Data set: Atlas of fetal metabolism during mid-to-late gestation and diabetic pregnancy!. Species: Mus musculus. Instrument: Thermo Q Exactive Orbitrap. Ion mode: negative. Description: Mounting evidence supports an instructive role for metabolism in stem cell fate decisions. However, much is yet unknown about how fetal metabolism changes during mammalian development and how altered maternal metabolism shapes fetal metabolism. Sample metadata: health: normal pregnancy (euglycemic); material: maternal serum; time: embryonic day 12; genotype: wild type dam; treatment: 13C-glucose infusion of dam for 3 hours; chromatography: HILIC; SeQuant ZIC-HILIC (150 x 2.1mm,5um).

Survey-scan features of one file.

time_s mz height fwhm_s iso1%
235 100.0024 3.1e5 23 -
235 103.0505 2.5e5 16 -
235 72.9915 2.3e5 26 -
235 181.0255 1.6e5 61 -
235 103.0295 9.6e4 32 -
235 103.0412 9.4e4 36 -
235 258.9198 9.3e4 90 -
235 175.0597 7.7e4 23 -
235 326.1228 6.7e4 45 31
235 184.9663 6.1e4 61 -
235 120.0108 5.8e4 23 -
235 336.8968 5.3e4 99 -
235 222.9902 4.7e4 23 -
235 194.9043 3.7e4 93 -
235 353.0319 3.4e4 16 -
235 289.1390 2.5e4 36 -
235 257.9234 2.3e4 67 -
235 219.0971 2.2e4 32 -
235 470.0063 2.2e4 64 -
235 332.1430 1.8e4 13 -
235 280.9016 1.5e4 55 -
238 92.0326 4.0e5 13 -
238 276.9302 7.7e4 73 -
238 235.0711 5.3e4 20 -
238 215.0717 2.8e4 16 -
238 253.0850 2.2e4 231 -
238 210.0428 1.8e4 23 -
241 196.0269 2.6e5 39 -
241 103.0497 2.6e5 32 -
241 103.0100 1.7e5 32 -
241 103.0257 1.5e5 19 -
241 103.0355 1.4e5 19 -
241 103.0348 1.4e5 29 -
241 196.0634 1.1e5 23 -
241 202.9866 7.8e4 39 -
241 179.0099 6.6e4 32 -
241 199.0368 4.8e4 45 -
241 357.0062 4.3e4 36 -
241 190.0703 3.9e4 55 -
241 204.9836 3.3e4 36 -
241 135.9433 3.1e4 149 -
241 260.0583 1.9e4 19 -
244 183.0411 4.6e5 49 6
244 89.0119 2.8e5 29 -
244 338.0353 1.3e5 29 -
244 103.0239 7.3e4 19 -
244 103.0526 6.7e4 13 -
244 177.0751 5.6e4 68 -
244 147.0433 5.1e4 23 -
244 293.1423 4.7e4 36 -
244 298.1587 3.6e4 36 -
244 410.0852 3.6e4 26 -
244 232.9232 3.3e4 93 -
244 218.9950 3.3e4 23 -
244 296.0983 2.8e4 42 -
244 248.0528 2.5e4 16 -
244 351.1309 2.2e4 16 -
248 82.9525 4.1e5 19 -
248 103.0272 2.3e5 26 -
248 292.1388 1.3e5 39 -
248 327.0219 1.3e5 19 -
248 84.9496 1.3e5 23 -
248 408.1391 6.2e4 26 -
248 256.9182 6.2e4 19 -
248 178.0162 6.2e4 39 -
248 329.0190 3.9e4 16 -
248 103.0440 3.7e4 32 -
248 199.0266 3.6e4 39 -
248 339.0807 3.1e4 49 -
248 94.9694 2.6e4 39 -
248 427.1098 2.3e4 19 -
248 161.0635 2.1e4 16 -
248 230.9847 1.9e4 58 -
251 201.0560 3.0e5 26 16
251 89.0284 1.9e5 16 -
251 90.0169 1.3e5 13 -
251 182.9370 1.0e5 39 -
251 148.0597 7.6e4 36 -
251 200.0596 6.7e4 26 -
251 103.0456 5.1e4 29 -
251 329.0374 4.6e4 13 -
251 92.0391 4.6e4 19 -
251 272.0174 3.2e4 90 -
251 160.0385 2.6e4 16 -
251 182.9795 2.4e4 39 -
251 305.0863 1.9e4 19 -
254 239.0386 2.7e5 29 -
254 92.0430 1.6e5 23 -
254 92.0558 1.4e5 32 -
254 103.0282 1.4e5 19 -
254 89.0174 1.3e5 32 -
254 90.0356 1.0e5 19 -
254 90.0484 8.4e4 32 -
254 122.9658 7.4e4 142 -
254 337.0742 6.7e4 42 -
254 184.9663 5.8e4 66 -
254 300.1438 3.4e4 19 -
254 135.0472 3.2e4 23 -
254 92.0103 3.2e4 35 -
254 411.0876 3.1e4 80 -
